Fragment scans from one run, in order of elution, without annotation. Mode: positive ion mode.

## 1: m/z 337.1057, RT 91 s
{"mass_to_charge": [290.9149, 331.2059], "RelativeIntensity": [96, 100]}

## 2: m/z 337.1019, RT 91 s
{"mass_to_charge": [125.0695], "RelativeIntensity": [100]}

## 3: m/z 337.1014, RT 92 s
{"mass_to_charge": [328.5407, 337.1040], "RelativeIntensity": [3, 100]}

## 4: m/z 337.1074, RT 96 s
{"mass_to_charge": [176.0101, 325.1976, 335.1902, 337.1030], "RelativeIntensity": [15, 14, 14, 100]}

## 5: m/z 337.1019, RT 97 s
{"mass_to_charge": [337.0336, 337.0976], "RelativeIntensity": [13, 100]}

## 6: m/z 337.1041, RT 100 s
{"mass_to_charge": [179.0639, 181.0884, 314.1338, 337.1024], "RelativeIntensity": [6, 6, 5, 100]}

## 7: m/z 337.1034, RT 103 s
{"mass_to_charge": [336.9747, 337.1078], "RelativeIntensity": [3, 100]}

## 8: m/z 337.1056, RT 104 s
{"mass_to_charge": [336.0012, 337.0213, 337.0634, 337.1059], "RelativeIntensity": [7, 4, 29, 100]}

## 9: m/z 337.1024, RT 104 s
{"mass_to_charge": [336.9692, 337.0276, 337.1049], "RelativeIntensity": [7, 7, 100]}

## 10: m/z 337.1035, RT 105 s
{"mass_to_charge": [337.0000, 337.1048], "RelativeIntensity": [20, 100]}

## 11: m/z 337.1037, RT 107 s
{"mass_to_charge": [335.2572, 337.1020], "RelativeIntensity": [11, 100]}

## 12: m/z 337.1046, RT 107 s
{"mass_to_charge": [181.8518, 337.1031], "RelativeIntensity": [9, 100]}

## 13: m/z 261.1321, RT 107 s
{"mass_to_charge": [220.9350, 261.1310], "RelativeIntensity": [14, 100]}

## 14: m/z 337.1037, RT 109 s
{"mass_to_charge": [104.0723, 337.1023], "RelativeIntensity": [2, 100]}

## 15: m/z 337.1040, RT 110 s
{"mass_to_charge": [295.1572, 337.1021], "RelativeIntensity": [5, 100]}

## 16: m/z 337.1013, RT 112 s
{"mass_to_charge": [336.9613, 337.0518, 337.1053], "RelativeIntensity": [5, 17, 100]}

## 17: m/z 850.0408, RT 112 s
{"mass_to_charge": [191.0085, 229.9222, 313.0671, 317.0119, 373.1383, 506.9514, 807.6339, 807.9195, 808.0156, 850.0508], "RelativeIntensity": [19, 16, 20, 20, 21, 16, 15, 28, 100, 52]}

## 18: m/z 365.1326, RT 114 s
{"mass_to_charge": [151.0960, 365.1306], "RelativeIntensity": [3, 100]}

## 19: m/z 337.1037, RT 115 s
{"mass_to_charge": [337.0045, 337.1069], "RelativeIntensity": [11, 100]}

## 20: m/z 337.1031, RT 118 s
{"mass_to_charge": [229.0521, 337.1042], "RelativeIntensity": [7, 100]}

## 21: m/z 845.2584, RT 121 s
{"mass_to_charge": [123.0488, 165.0552, 291.0881, 292.0952, 293.0821, 423.0516, 423.0924, 423.1277, 424.1403, 807.9872], "RelativeIntensity": [5, 7, 100, 29, 5, 6, 6, 21, 6, 10]}

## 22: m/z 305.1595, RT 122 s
{"mass_to_charge": [145.0867, 303.1212, 305.1611], "RelativeIntensity": [10, 10, 100]}

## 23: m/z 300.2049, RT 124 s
{"mass_to_charge": [133.0870, 283.1792, 284.1774, 284.9990, 300.2008], "RelativeIntensity": [26, 100, 26, 6, 9]}

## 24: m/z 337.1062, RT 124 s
{"mass_to_charge": [247.1261, 337.1040], "RelativeIntensity": [9, 100]}

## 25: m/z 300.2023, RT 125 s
{"mass_to_charge": [179.8932, 195.1342, 283.0769, 283.1079, 283.1695, 284.0365, 284.1790, 285.1844, 287.1836, 300.1998], "RelativeIntensity": [10, 12, 8, 12, 100, 4, 14, 11, 3, 16]}

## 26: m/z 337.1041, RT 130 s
{"mass_to_charge": [307.1602, 337.1006], "RelativeIntensity": [10, 100]}

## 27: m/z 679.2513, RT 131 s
{"mass_to_charge": [192.0593, 337.1021, 339.1103, 341.0466, 362.0945, 365.1347, 366.1391, 367.0614, 367.1424, 583.2581], "RelativeIntensity": [6, 34, 6, 9, 7, 100, 18, 8, 8, 7]}

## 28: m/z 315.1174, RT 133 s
{"mass_to_charge": [105.0108, 105.0335, 149.0551, 179.0436, 185.0850, 197.0704, 209.0810, 227.0953, 250.0664, 281.0983], "RelativeIntensity": [15, 15, 100, 18, 18, 16, 18, 20, 15, 31]}

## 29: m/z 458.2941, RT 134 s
{"mass_to_charge": [114.0971, 157.0990, 227.1351, 264.1733, 265.1783, 413.2256, 458.2948], "RelativeIntensity": [18, 19, 10, 46, 16, 10, 100]}

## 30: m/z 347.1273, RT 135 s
{"mass_to_charge": [153.0314, 154.0675, 170.0884, 185.0436, 185.0771, 186.0841, 187.0330, 187.0840, 311.1864, 328.2109], "RelativeIntensity": [33, 17, 17, 32, 100, 63, 4, 20, 12, 11]}

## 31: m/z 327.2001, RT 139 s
{"mass_to_charge": [133.0838, 134.0887, 151.0903, 162.8321, 177.0864, 177.1155, 222.0958, 265.1639, 283.0811, 327.1975], "RelativeIntensity": [35, 5, 7, 7, 7, 13, 6, 5, 5, 100]}

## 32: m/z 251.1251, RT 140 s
{"mass_to_charge": [247.0842, 251.1284], "RelativeIntensity": [20, 100]}

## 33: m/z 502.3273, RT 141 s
{"mass_to_charge": [114.0922, 176.1029, 195.1034, 264.1773, 265.1793, 291.9563, 329.1253, 352.2235, 440.2505, 502.3242], "RelativeIntensity": [13, 16, 16, 27, 12, 15, 9, 17, 11, 100]}

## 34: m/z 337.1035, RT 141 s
{"mass_to_charge": [277.3819, 337.1059], "RelativeIntensity": [8, 100]}

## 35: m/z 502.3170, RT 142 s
{"mass_to_charge": [163.0572, 199.0853, 220.1052, 237.1323, 257.0796, 265.1112, 307.0954, 352.2363, 428.1715, 502.3132], "RelativeIntensity": [23, 19, 24, 23, 16, 16, 22, 25, 24, 100]}

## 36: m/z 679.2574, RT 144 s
{"mass_to_charge": [260.1136, 337.0542, 337.1048, 338.1190, 339.1507, 344.1491, 365.0732, 365.1397, 366.1418, 401.0844], "RelativeIntensity": [7, 8, 59, 17, 7, 7, 10, 100, 14, 6]}

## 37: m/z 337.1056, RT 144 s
{"mass_to_charge": [336.9417, 336.9785, 337.0585, 337.1005, 337.1615], "RelativeIntensity": [7, 9, 43, 100, 10]}

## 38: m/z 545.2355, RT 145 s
{"mass_to_charge": [140.1078, 163.0813, 220.1578, 315.0862, 337.1136, 403.1300, 481.1819, 481.2627, 525.2618, 545.2313], "RelativeIntensity": [16, 17, 20, 13, 45, 17, 15, 86, 14, 100]}

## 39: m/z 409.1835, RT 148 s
{"mass_to_charge": [250.0770, 268.0737, 274.9384, 275.0719, 322.1458, 357.0928, 372.0659, 407.1434, 407.1702, 409.1868], "RelativeIntensity": [30, 19, 16, 14, 21, 17, 12, 54, 58, 100]}

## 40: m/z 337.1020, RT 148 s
{"mass_to_charge": [151.1208, 215.1329, 224.1347, 247.1337, 295.2252, 306.0923, 337.0985], "RelativeIntensity": [8, 4, 7, 4, 7, 5, 100]}

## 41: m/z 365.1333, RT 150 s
{"mass_to_charge": [219.0957, 274.1358, 281.0712, 303.0774, 306.1668, 319.1518, 329.1764, 345.1174, 347.3044, 365.1282], "RelativeIntensity": [22, 12, 13, 12, 10, 16, 13, 9, 14, 100]}

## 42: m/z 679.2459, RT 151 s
{"mass_to_charge": [337.0562, 337.1021, 338.1121, 365.0503, 365.0849, 365.1369, 366.1417, 367.1431, 367.1711, 368.2086], "RelativeIntensity": [13, 34, 9, 7, 29, 100, 36, 8, 8, 8]}

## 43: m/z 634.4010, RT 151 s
{"mass_to_charge": [266.1844, 281.1708, 292.1451, 322.1188, 323.1530, 337.0873, 352.2228, 440.2768, 485.3172, 634.3989], "RelativeIntensity": [16, 13, 15, 13, 15, 15, 31, 28, 19, 100]}

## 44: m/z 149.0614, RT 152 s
{"mass_to_charge": [105.0304, 149.0575], "RelativeIntensity": [16, 100]}

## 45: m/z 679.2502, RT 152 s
{"mass_to_charge": [231.0930, 283.1558, 337.1018, 338.1184, 364.8214, 365.0583, 365.0865, 365.1368, 366.1245, 367.1310], "RelativeIntensity": [8, 7, 36, 9, 7, 13, 14, 100, 13, 7]}

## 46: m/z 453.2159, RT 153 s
{"mass_to_charge": [227.0953, 262.1691, 264.1750, 415.1189, 436.1169, 450.2352, 451.1768, 451.2180, 451.2976, 453.2116], "RelativeIntensity": [7, 5, 5, 7, 7, 5, 13, 28, 6, 100]}

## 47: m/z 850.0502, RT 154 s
{"mass_to_charge": [227.1101, 241.9389, 278.1953, 353.1949, 410.9849, 563.9785, 675.9641, 807.9433, 808.0195, 850.0501], "RelativeIntensity": [21, 22, 23, 20, 27, 22, 19, 61, 100, 45]}

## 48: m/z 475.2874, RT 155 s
{"mass_to_charge": [133.0536, 133.0807, 137.0555, 177.0831, 221.1341, 291.1912, 371.2433, 415.2555, 416.2259, 416.2664], "RelativeIntensity": [12, 32, 12, 16, 22, 14, 16, 100, 20, 44]}

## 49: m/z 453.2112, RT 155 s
{"mass_to_charge": [148.0877, 181.0439, 226.0915, 243.0198, 262.1146, 276.1534, 421.1922, 451.1566, 451.2115, 453.2144], "RelativeIntensity": [9, 9, 8, 12, 8, 9, 10, 19, 51, 100]}

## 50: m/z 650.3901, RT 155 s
{"mass_to_charge": [181.0482, 223.1333, 234.1683, 281.1727, 322.2049, 336.9374, 337.1023, 338.1104, 339.1860, 353.1986], "RelativeIntensity": [8, 8, 14, 10, 8, 9, 100, 54, 8, 8]}

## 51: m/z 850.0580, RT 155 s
{"mass_to_charge": [238.9664, 245.9403, 269.1451, 303.0611, 415.2597, 543.9703, 807.9398, 808.0137, 808.9819, 850.0536], "RelativeIntensity": [25, 31, 28, 26, 30, 23, 45, 100, 63, 46]}

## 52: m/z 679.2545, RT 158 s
{"mass_to_charge": [192.1586, 337.0574, 337.1034, 338.0938, 365.0611, 365.1385, 366.1103, 366.1494, 367.1269, 429.1317], "RelativeIntensity": [7, 6, 57, 12, 7, 100, 16, 26, 7, 8]}

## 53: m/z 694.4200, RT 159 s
{"mass_to_charge": [181.0567, 300.1627, 305.0067, 381.1065, 403.1822, 426.2687, 446.6522, 470.2930, 514.2994, 694.4179], "RelativeIntensity": [5, 4, 5, 4, 5, 5, 5, 7, 5, 100]}

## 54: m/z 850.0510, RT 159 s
{"mass_to_charge": [236.9282, 248.9155, 543.9255, 563.9753, 657.9514, 675.9763, 807.4910, 808.0027, 809.0130, 850.0574], "RelativeIntensity": [14, 14, 15, 17, 13, 37, 14, 100, 31, 39]}

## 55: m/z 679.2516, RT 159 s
{"mass_to_charge": [243.0542, 251.0994, 337.0754, 337.1053, 338.0945, 365.1335, 366.1307, 367.1525, 563.3532, 677.3232], "RelativeIntensity": [14, 12, 16, 31, 21, 100, 21, 11, 13, 13]}

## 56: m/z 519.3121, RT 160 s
{"mass_to_charge": [89.0572, 133.0683, 133.0877, 177.1134, 327.2035, 397.2366, 415.2545, 459.2825, 460.2818, 461.2837], "RelativeIntensity": [9, 6, 17, 21, 8, 4, 4, 100, 24, 6]}

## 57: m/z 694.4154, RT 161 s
{"mass_to_charge": [183.0984, 186.0870, 198.0759, 237.1277, 278.1915, 305.0656, 310.0783, 382.2343, 569.2546, 694.4215], "RelativeIntensity": [17, 20, 17, 13, 36, 19, 14, 19, 17, 100]}

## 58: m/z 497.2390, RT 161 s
{"mass_to_charge": [262.1667, 312.9711, 337.0883, 349.1227, 411.1483, 494.7026, 495.0829, 495.1919, 495.2514, 497.2344], "RelativeIntensity": [7, 8, 10, 8, 7, 6, 5, 18, 26, 100]}

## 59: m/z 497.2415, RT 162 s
{"mass_to_charge": [167.0738, 233.0486, 277.0759, 297.0860, 311.2571, 337.0894, 419.1944, 437.2174, 495.1504, 495.2437], "RelativeIntensity": [7, 7, 8, 5, 5, 6, 5, 7, 11, 100]}

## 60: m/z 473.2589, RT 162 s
{"mass_to_charge": [89.0624, 133.0778, 177.1172, 201.1182, 235.1229, 279.1525, 459.2041, 459.2783, 459.4358, 473.2544], "RelativeIntensity": [20, 18, 21, 9, 16, 10, 12, 100, 11, 18]}

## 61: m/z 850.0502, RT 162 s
{"mass_to_charge": [258.9330, 337.9631, 540.1505, 605.2177, 675.9659, 807.9838, 808.9807, 809.0306, 846.9440, 850.0463], "RelativeIntensity": [20, 18, 17, 26, 21, 100, 54, 23, 19, 38]}

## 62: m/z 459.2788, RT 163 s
{"mass_to_charge": [87.0461, 89.0626, 133.0372, 134.0864, 175.0878, 177.1073, 221.1231, 233.0619, 283.1729, 459.2745], "RelativeIntensity": [17, 13, 13, 15, 12, 43, 13, 11, 17, 100]}

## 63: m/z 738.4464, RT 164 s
{"mass_to_charge": [167.0721, 190.1034, 218.1275, 233.1733, 259.1147, 368.2046, 426.2582, 470.2859, 558.3531, 705.2161], "RelativeIntensity": [50, 59, 56, 53, 74, 45, 61, 100, 54, 48]}

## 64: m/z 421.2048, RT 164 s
{"mass_to_charge": [139.0194, 177.0300, 305.1507, 331.2189, 405.2025, 405.2593, 419.2200, 421.2049], "RelativeIntensity": [6, 6, 4, 5, 6, 2, 6, 100]}

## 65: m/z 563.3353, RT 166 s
{"mass_to_charge": [87.0413, 109.0706, 133.0848, 177.1134, 221.1442, 283.1750, 459.2723, 503.3079, 504.3044, 505.3057], "RelativeIntensity": [7, 4, 14, 14, 5, 10, 6, 100, 25, 7]}

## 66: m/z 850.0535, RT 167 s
{"mass_to_charge": [149.9491, 203.0644, 236.9593, 245.9338, 343.9244, 543.9545, 675.9604, 807.9808, 808.9927, 850.0643], "RelativeIntensity": [19, 21, 18, 30, 15, 30, 19, 100, 24, 31]}

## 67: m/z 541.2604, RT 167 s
{"mass_to_charge": [123.0453, 149.0635, 181.0464, 182.0448, 263.0798, 343.0965, 348.3455, 481.2633, 539.1461, 539.2650], "RelativeIntensity": [9, 9, 9, 10, 9, 10, 9, 26, 12, 100]}

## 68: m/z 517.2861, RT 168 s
{"mass_to_charge": [103.0418, 133.0873, 175.0958, 177.1090, 191.0972, 309.2012, 415.2478, 503.2203, 503.3048, 504.2750], "RelativeIntensity": [17, 25, 10, 31, 9, 11, 10, 9, 100, 10]}

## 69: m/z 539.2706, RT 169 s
{"mass_to_charge": [256.0929, 295.1452, 303.1283, 321.1125, 343.1080, 407.1584, 481.2579, 482.2671, 537.3372, 539.2678], "RelativeIntensity": [12, 14, 10, 13, 12, 10, 11, 13, 12, 100]}

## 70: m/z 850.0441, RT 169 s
{"mass_to_charge": [89.0548, 245.9408, 301.0813, 322.1406, 493.1788, 676.0227, 807.9589, 808.0086, 809.0393, 850.0458], "RelativeIntensity": [15, 25, 16, 19, 15, 23, 69, 100, 27, 48]}

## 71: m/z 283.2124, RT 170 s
{"mass_to_charge": [112.0884, 115.0557, 121.0264, 151.1392, 153.1278, 179.1431, 195.0707, 219.0739, 247.2418, 265.1336], "RelativeIntensity": [100, 35, 20, 20, 21, 25, 25, 24, 21, 25]}

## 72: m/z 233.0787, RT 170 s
{"mass_to_charge": [196.1266, 233.0767], "RelativeIntensity": [24, 100]}

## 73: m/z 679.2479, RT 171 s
{"mass_to_charge": [97.0682, 203.1217, 221.1395, 293.0991, 337.1034, 338.1320, 339.1089, 365.1342, 366.1097, 547.3518], "RelativeIntensity": [22, 17, 16, 14, 49, 23, 19, 100, 46, 15]}

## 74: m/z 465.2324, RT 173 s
{"mass_to_charge": [112.0886, 197.0004, 233.0698, 234.9988, 241.0714, 241.0963, 285.1636, 386.2359, 463.2592, 465.2302], "RelativeIntensity": [21, 23, 22, 24, 24, 30, 28, 26, 58, 100]}

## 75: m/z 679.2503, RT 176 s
{"mass_to_charge": [137.0566, 242.0647, 327.1998, 337.0974, 338.0858, 340.4069, 343.1874, 365.1365, 366.1378, 613.3371], "RelativeIntensity": [16, 14, 16, 100, 19, 14, 15, 85, 20, 19]}

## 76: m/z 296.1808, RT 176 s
{"mass_to_charge": [89.0591, 133.0864, 134.0896, 135.0627, 143.0934, 155.1061, 177.1110, 198.0611, 219.1048, 220.0849], "RelativeIntensity": [40, 100, 18, 19, 25, 21, 31, 17, 17, 15]}

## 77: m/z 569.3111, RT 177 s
{"mass_to_charge": [105.0704, 141.0695, 151.0393, 249.1113, 282.9978, 325.1472, 337.1021, 405.1015, 408.1990, 569.3074], "RelativeIntensity": [10, 13, 7, 20, 8, 8, 12, 10, 8, 100]}

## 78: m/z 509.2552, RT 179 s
{"mass_to_charge": [181.0514, 182.0480, 219.0985, 267.1556, 268.1639, 343.1035, 509.2562], "RelativeIntensity": [12, 3, 4, 100, 8, 5, 21]}

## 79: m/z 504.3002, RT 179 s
{"mass_to_charge": [97.0661, 177.1104, 209.0528, 267.1540, 268.1606, 415.2505, 427.1432, 459.3020, 487.2619, 504.3054], "RelativeIntensity": [22, 86, 20, 100, 23, 36, 28, 26, 24, 38]}

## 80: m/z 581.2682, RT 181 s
{"mass_to_charge": [139.0814, 260.1924, 267.1551, 268.1711, 289.0672, 319.0899, 337.0967, 403.0353, 578.2203, 579.0479], "RelativeIntensity": [8, 8, 100, 9, 10, 14, 28, 9, 32, 9]}

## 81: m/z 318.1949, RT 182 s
{"mass_to_charge": [89.0593, 107.0334, 133.0816, 149.0654, 150.0648, 168.0914, 177.0548, 177.1109, 263.1559, 309.1982], "RelativeIntensity": [100, 27, 37, 28, 26, 31, 29, 36, 26, 38]}

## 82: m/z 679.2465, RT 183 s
{"mass_to_charge": [131.0933, 337.1031, 338.1200, 345.1018, 351.1501, 365.0554, 365.1356, 366.1369, 367.1400, 597.9278], "RelativeIntensity": [5, 50, 14, 5, 5, 6, 100, 24, 7, 7]}

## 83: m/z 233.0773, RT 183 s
{"mass_to_charge": [133.1048, 151.1124, 173.0624, 179.1187, 205.0460, 215.1292, 216.1204, 217.0934, 231.2245, 233.0793], "RelativeIntensity": [23, 33, 44, 18, 13, 18, 20, 15, 24, 100]}

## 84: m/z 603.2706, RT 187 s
{"mass_to_charge": [209.0525, 227.0587, 245.0714, 263.0801, 365.1304, 415.1608, 416.1685, 417.1520, 433.1669, 456.1743], "RelativeIntensity": [8, 16, 30, 24, 13, 100, 9, 10, 9, 7]}

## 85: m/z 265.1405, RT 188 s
{"mass_to_charge": [153.0861, 167.1125, 173.0572, 173.1010, 178.0932, 190.0686, 205.0812, 205.1286, 217.0852, 235.0949], "RelativeIntensity": [47, 51, 41, 39, 50, 45, 100, 39, 43, 47]}

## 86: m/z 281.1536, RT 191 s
{"mass_to_charge": [107.0497, 139.1175, 159.0888, 161.0905, 162.0538, 177.1394, 221.1591, 227.1991, 279.1111, 281.1495], "RelativeIntensity": [100, 16, 18, 26, 18, 17, 17, 21, 22, 54]}

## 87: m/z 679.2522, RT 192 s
{"mass_to_charge": [245.1490, 337.0487, 337.1006, 338.1179, 365.0691, 365.1308, 366.1397, 367.1512, 367.1776, 423.1896], "RelativeIntensity": [8, 10, 42, 5, 12, 100, 22, 6, 6, 5]}

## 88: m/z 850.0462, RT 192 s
{"mass_to_charge": [153.0406, 197.1015, 245.9283, 307.9785, 332.0946, 533.1070, 563.9339, 675.9810, 808.0045, 850.0414], "RelativeIntensity": [9, 9, 11, 11, 9, 12, 11, 22, 100, 34]}

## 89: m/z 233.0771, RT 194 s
{"mass_to_charge": [133.0943, 233.0775], "RelativeIntensity": [11, 100]}

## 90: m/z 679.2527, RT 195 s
{"mass_to_charge": [81.0325, 175.1117, 195.1011, 238.0883, 335.1813, 337.1029, 338.1080, 365.1347, 366.1355, 367.2071], "RelativeIntensity": [5, 7, 6, 5, 10, 46, 9, 100, 20, 6]}

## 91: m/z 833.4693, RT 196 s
{"mass_to_charge": [178.0972, 185.1289, 227.1270, 283.0818, 319.1672, 358.1222, 407.1643, 415.1623, 471.2802, 833.4763], "RelativeIntensity": [9, 9, 8, 7, 10, 10, 8, 9, 7, 100]}

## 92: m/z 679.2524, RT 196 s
{"mass_to_charge": [83.0525, 89.0586, 181.0208, 215.1842, 218.0663, 337.0969, 338.0766, 365.1363, 366.1339, 367.1199], "RelativeIntensity": [11, 11, 13, 11, 11, 39, 14, 100, 27, 15]}

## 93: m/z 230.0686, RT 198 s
{"mass_to_charge": [105.0346, 149.0635, 150.0468, 150.0632, 160.9891, 196.9996, 197.0242, 212.0987, 215.0237, 230.0721], "RelativeIntensity": [100, 55, 35, 71, 39, 34, 35, 60, 44, 82]}

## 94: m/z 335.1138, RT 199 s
{"mass_to_charge": [105.0290, 106.0362, 149.0624, 160.9940, 207.0571, 215.0198, 230.0601, 267.0542, 267.2292, 285.0624], "RelativeIntensity": [44, 37, 44, 33, 56, 56, 60, 80, 28, 100]}

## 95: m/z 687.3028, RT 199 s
{"mass_to_charge": [105.0359, 195.0638, 211.0934, 279.1341, 280.1216, 297.1513, 298.0865, 298.1428, 315.1562, 316.1676], "RelativeIntensity": [15, 20, 82, 43, 18, 100, 16, 30, 72, 35]}

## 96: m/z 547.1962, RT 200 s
{"mass_to_charge": [171.0823, 173.0702, 233.0832, 234.0848, 337.0263, 337.1037, 337.2046, 338.0497, 338.1031, 339.1953], "RelativeIntensity": [2, 3, 15, 4, 5, 100, 4, 6, 18, 3]}

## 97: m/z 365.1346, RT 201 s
{"mass_to_charge": [156.1014, 167.0626, 167.1079, 183.0614, 251.1285, 293.1207, 309.1741, 329.1535, 349.2064, 365.1315], "RelativeIntensity": [6, 5, 5, 7, 14, 4, 5, 4, 6, 100]}

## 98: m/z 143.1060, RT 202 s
{"mass_to_charge": [97.0975, 98.1095, 125.0976, 143.1030], "RelativeIntensity": [18, 4, 100, 52]}

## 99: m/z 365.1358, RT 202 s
{"mass_to_charge": [137.0616, 235.1092, 251.1166, 259.0709, 297.0479, 321.1977, 325.9996, 349.2062, 363.2178, 365.1398], "RelativeIntensity": [4, 4, 6, 5, 5, 4, 4, 5, 5, 100]}

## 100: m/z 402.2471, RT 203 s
{"mass_to_charge": [151.0157, 163.0811, 192.0761, 217.0142, 233.0540, 249.1270, 286.0952, 301.1148, 345.1132, 365.1443], "RelativeIntensity": [58, 85, 62, 56, 100, 60, 64, 77, 59, 73]}

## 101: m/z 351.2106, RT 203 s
{"mass_to_charge": [176.0729, 197.1162, 205.1205, 222.1348, 236.0939, 261.2072, 314.1874, 335.1852, 349.1573, 351.2153], "RelativeIntensity": [13, 13, 13, 12, 11, 10, 10, 10, 50, 100]}

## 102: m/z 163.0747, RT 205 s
{"mass_to_charge": [105.0364, 107.7211, 136.0697, 163.0783], "RelativeIntensity": [81, 5, 13, 100]}

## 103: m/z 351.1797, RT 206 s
{"mass_to_charge": [99.0420, 163.0784, 170.0535, 175.1225, 234.0817, 235.0876, 251.1158, 333.2125, 349.1682, 349.1969], "RelativeIntensity": [16, 21, 16, 18, 17, 100, 30, 17, 50, 20]}

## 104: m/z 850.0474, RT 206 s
{"mass_to_charge": [209.1145, 227.9193, 339.9429, 349.9845, 543.9652, 563.9551, 675.9384, 675.9833, 808.0007, 808.9955], "RelativeIntensity": [12, 12, 11, 11, 12, 13, 13, 14, 100, 16]}

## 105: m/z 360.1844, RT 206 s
{"mass_to_charge": [109.0692, 163.0719, 174.0340, 175.0964, 185.0701, 210.1510, 211.1431, 309.0920, 343.1753, 343.1973], "RelativeIntensity": [15, 100, 15, 16, 14, 15, 15, 14, 18, 18]}

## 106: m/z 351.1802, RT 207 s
{"mass_to_charge": [101.0674, 109.0311, 167.0756, 239.1074, 261.1541, 266.2215, 283.0497, 337.1121, 349.1120, 349.1680], "RelativeIntensity": [80, 86, 72, 68, 100, 89, 76, 92, 89, 72]}

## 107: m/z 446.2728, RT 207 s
{"mass_to_charge": [124.0567, 139.0766, 151.0760, 191.0700, 209.0746, 233.0574, 233.0728, 233.0938, 249.1305, 287.1520], "RelativeIntensity": [59, 59, 54, 58, 60, 100, 75, 61, 62, 55]}

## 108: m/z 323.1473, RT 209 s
{"mass_to_charge": [159.0851, 163.0782, 215.1240, 217.1342, 233.0605, 239.0803, 265.2582, 303.1354, 305.1776], "RelativeIntensity": [80, 74, 84, 75, 48, 77, 80, 100, 33]}

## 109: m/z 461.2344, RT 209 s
{"mass_to_charge": [109.1065, 118.0850, 124.0780, 178.9994, 182.0783, 221.1330, 233.0814, 331.1746, 423.2559, 459.2825], "RelativeIntensity": [16, 21, 14, 14, 14, 13, 100, 14, 15, 19]}

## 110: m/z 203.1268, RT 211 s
{"mass_to_charge": [93.0704, 97.0939, 115.8713, 139.1123, 181.0203, 185.0687, 197.0265, 203.1236], "RelativeIntensity": [12, 16, 13, 31, 20, 12, 28, 100]}

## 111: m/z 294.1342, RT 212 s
{"mass_to_charge": [149.0563, 153.0585, 173.1129, 211.0775, 211.1030, 212.0763, 212.0996, 239.1001, 265.1013, 277.0126], "RelativeIntensity": [71, 27, 23, 27, 100, 26, 31, 26, 23, 23]}

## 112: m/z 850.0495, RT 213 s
{"mass_to_charge": [265.1456, 393.2296, 429.9463, 431.9362, 563.9537, 564.0021, 675.9752, 808.0062, 808.9955, 850.0408], "RelativeIntensity": [10, 11, 15, 16, 10, 11, 26, 100, 17, 55]}

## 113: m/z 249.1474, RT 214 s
{"mass_to_charge": [156.1021, 222.1173, 231.1240, 247.2400], "RelativeIntensity": [98, 41, 100, 30]}

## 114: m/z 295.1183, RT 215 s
{"mass_to_charge": [127.0766, 153.0238, 161.0958, 170.0325, 170.0517, 185.1579, 197.0378, 203.0521, 244.1516, 254.0669], "RelativeIntensity": [18, 17, 17, 21, 38, 16, 16, 17, 17, 100]}

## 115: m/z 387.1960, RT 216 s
{"mass_to_charge": [93.0661, 138.0712, 149.1015, 175.1115, 191.0923, 202.0673, 221.0880, 248.1635, 327.1276, 349.1952], "RelativeIntensity": [73, 80, 100, 92, 74, 80, 99, 85, 97, 76]}

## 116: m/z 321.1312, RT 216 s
{"mass_to_charge": [165.0730, 167.0777, 205.0055, 213.1608, 216.1219, 237.1155, 259.1260, 303.1806, 319.1153, 319.1483], "RelativeIntensity": [74, 97, 67, 60, 56, 91, 71, 96, 57, 100]}

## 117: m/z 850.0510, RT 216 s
{"mass_to_charge": [370.2202, 449.9496, 655.9704, 675.9214, 675.9943, 807.8449, 807.9323, 807.9996, 808.9995, 850.0551], "RelativeIntensity": [11, 15, 13, 14, 18, 14, 43, 100, 37, 33]}

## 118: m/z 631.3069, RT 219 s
{"mass_to_charge": [98.9631, 98.9845, 116.9918, 170.0491, 211.0799, 211.1077, 212.1057, 421.1430, 421.2087, 422.2116], "RelativeIntensity": [9, 100, 8, 17, 19, 55, 8, 9, 37, 13]}

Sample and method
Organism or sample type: Homo sapiens
Mass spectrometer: maXis
Method: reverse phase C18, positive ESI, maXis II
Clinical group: deceased
Material: skin swab
Treatment: decomposition of donor body outdoors
Extract: 80% methanol
Dataset: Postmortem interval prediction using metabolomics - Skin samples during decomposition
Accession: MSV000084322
